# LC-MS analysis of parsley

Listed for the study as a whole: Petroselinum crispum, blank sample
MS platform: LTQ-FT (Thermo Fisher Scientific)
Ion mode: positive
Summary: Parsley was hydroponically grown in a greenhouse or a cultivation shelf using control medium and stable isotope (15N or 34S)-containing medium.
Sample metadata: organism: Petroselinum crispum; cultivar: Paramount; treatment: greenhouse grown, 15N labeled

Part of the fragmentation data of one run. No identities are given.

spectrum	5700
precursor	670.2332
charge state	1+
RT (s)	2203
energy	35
| Product m/z | Int. |
| --- | --- |
| 339.845 | 31 |
| 355.003 | 71 |
| 371.997 | 32 |
| 425.172 | 67 |
| 454.067 | 43 |
| 471.796 | 37 |
| 489.222 | 623 |
| 490.254 | 1000 |
| 491.225 | 137 |
| 493.462 | 66 |
| 494.187 | 33 |
| 517.252 | 41 |
| 552.209 | 32 |
| 651.787 | 122 |

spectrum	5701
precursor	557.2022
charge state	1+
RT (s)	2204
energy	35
| Product m/z | Int. |
| --- | --- |
| 393.361 | 24 |
| 395.307 | 80 |
| 513.226 | 12 |
| 521.305 | 32 |
| 539.271 | 1000 |
| 540.341 | 30 |

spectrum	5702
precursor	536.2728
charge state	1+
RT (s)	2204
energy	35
| Product m/z | Int. |
| --- | --- |
| 233.093 | 23 |
| 234.151 | 24 |
| 321.076 | 409 |
| 322.107 | 1000 |
| 338.952 | 30 |
| 339.987 | 46 |
| 357.361 | 19 |
| 375.437 | 10 |
| 447.986 | 28 |
| 483.262 | 376 |
| 483.934 | 950 |
| 501.212 | 92 |
| 502.008 | 144 |
| 519.151 | 45 |

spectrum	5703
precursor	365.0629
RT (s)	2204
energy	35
| Product m/z | Int. |
| --- | --- |
| 189.140 | 84 |
| 201.050 | 616 |
| 218.940 | 90 |
| 244.915 | 119 |
| 262.880 | 162 |
| 301.180 | 190 |
| 304.826 | 188 |
| 306.700 | 99 |
| 319.037 | 120 |
| 326.057 | 112 |
| 333.951 | 109 |
| 347.230 | 1000 |
| 355.383 | 118 |
| 356.069 | 107 |

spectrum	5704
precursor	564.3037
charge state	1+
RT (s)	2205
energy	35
| Product m/z | Int. |
| --- | --- |
| 189.059 | 43 |
| 191.068 | 24 |
| 232.903 | 99 |
| 235.099 | 12 |
| 277.026 | 14 |
| 321.065 | 1000 |
| 338.847 | 13 |
| 385.377 | 10 |
| 447.213 | 16 |
| 482.383 | 42 |
| 482.994 | 178 |

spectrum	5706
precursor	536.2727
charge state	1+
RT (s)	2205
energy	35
| Product m/z | Int. |
| --- | --- |
| 232.898 | 14 |
| 233.829 | 27 |
| 321.055 | 431 |
| 322.120 | 838 |
| 339.077 | 23 |
| 340.026 | 34 |
| 447.935 | 16 |
| 482.988 | 263 |
| 483.946 | 1000 |
| 500.202 | 26 |
| 501.195 | 91 |
| 501.875 | 72 |
| 518.966 | 21 |
| 519.824 | 14 |

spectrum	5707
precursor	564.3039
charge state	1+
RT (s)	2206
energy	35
| Product m/z | Int. |
| --- | --- |
| 189.023 | 44 |
| 191.061 | 26 |
| 233.117 | 73 |
| 235.071 | 10 |
| 277.035 | 14 |
| 321.009 | 1000 |
| 338.950 | 12 |
| 385.193 | 10 |
| 447.152 | 15 |
| 482.991 | 229 |

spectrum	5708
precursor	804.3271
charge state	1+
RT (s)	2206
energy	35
| Product m/z | Int. |
| --- | --- |
| 275.051 | 222 |
| 287.129 | 448 |
| 317.063 | 401 |
| 479.284 | 562 |
| 480.250 | 1000 |
| 556.298 | 261 |
| 613.680 | 731 |
| 627.954 | 235 |
| 642.170 | 449 |
| 750.831 | 436 |
| 760.611 | 216 |
| 772.320 | 255 |
| 785.949 | 439 |
| 787.355 | 252 |

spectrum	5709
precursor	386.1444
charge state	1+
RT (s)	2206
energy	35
| Product m/z | Int. |
| --- | --- |
| 163.071 | 105 |
| 165.928 | 94 |
| 222.035 | 75 |
| 233.138 | 86 |
| 266.022 | 64 |
| 288.212 | 49 |
| 320.353 | 86 |
| 321.016 | 72 |
| 328.142 | 78 |
| 340.370 | 1000 |
| 341.393 | 561 |
| 344.120 | 26 |
| 368.326 | 307 |
| 369.369 | 70 |

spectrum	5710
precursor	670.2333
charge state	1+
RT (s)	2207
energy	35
| Product m/z | Int. |
| --- | --- |
| 345.209 | 298 |
| 347.215 | 126 |
| 459.263 | 167 |
| 490.104 | 409 |
| 491.083 | 318 |
| 503.572 | 103 |
| 509.199 | 280 |
| 528.959 | 164 |
| 537.245 | 161 |
| 597.530 | 162 |
| 627.316 | 418 |
| 635.466 | 139 |
| 643.916 | 162 |
| 653.335 | 1000 |

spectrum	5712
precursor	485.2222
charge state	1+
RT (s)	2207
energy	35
| Product m/z | Int. |
| --- | --- |
| 146.926 | 343 |
| 205.121 | 101 |
| 223.063 | 247 |
| 261.311 | 188 |
| 262.176 | 152 |
| 277.323 | 137 |
| 278.212 | 125 |
| 305.235 | 119 |
| 320.821 | 726 |
| 323.206 | 242 |
| 338.908 | 604 |
| 345.378 | 94 |
| 355.086 | 965 |
| 467.132 | 1000 |

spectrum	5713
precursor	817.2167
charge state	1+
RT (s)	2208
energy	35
| Product m/z | Int. |
| --- | --- |
| 287.074 | 1000 |
